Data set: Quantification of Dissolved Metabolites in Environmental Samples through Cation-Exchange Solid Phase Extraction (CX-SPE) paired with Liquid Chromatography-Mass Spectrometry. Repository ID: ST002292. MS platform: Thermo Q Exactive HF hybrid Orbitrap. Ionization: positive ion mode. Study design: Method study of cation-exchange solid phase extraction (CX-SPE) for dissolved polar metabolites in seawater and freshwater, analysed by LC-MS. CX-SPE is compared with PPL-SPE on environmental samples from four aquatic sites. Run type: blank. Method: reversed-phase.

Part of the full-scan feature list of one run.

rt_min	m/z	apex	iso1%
9.04	274.274	9.3e6	17
9.05	149.023	5.5e5	-
9.07	230.248	7.9e5	14
9.11	382.057	9.4e5	22
9.12	393.286	5.1e5	24
9.12	376.260	3.9e5	23
9.12	188.564	4.1e5	-
9.13	151.035	5.3e5	-
9.13	95.050	4.1e5	-
9.21	269.175	7.8e5	16
9.21	286.202	4.9e5	15
9.23	290.269	1.1e6	16
9.31	149.023	5.3e5	-
9.33	272.259	4.4e5	17
9.37	253.123	1.4e6	18
9.41	241.174	8.0e5	14
9.47	149.024	5.0e5	-
9.56	149.023	5.1e5	-
9.58	460.270	3.7e6	28
9.58	415.212	2.7e6	24
9.58	432.239	2.6e6	26
9.63	102.536	2.8e6	-
9.63	149.023	5.0e5	-
9.63	111.021	4.1e5	-
9.65	173.030	6.5e6	6
9.65	164.067	8.6e5	-
9.69	149.023	4.8e5	-
9.71	149.023	5.0e5	-
9.73	149.060	5.5e5	9
9.73	337.105	5.3e5	17
9.75	200.033	9.2e5	-
9.75	149.023	5.3e5	-
9.76	352.306	7.3e5	18
9.77	317.212	1.4e6	20
9.79	396.333	7.5e5	22
9.83	188.564	6.2e5	-
9.83	95.050	4.3e5	-
9.86	188.564	4.6e5	-
9.89	149.024	4.8e5	-
9.93	94.046	9.9e5	-
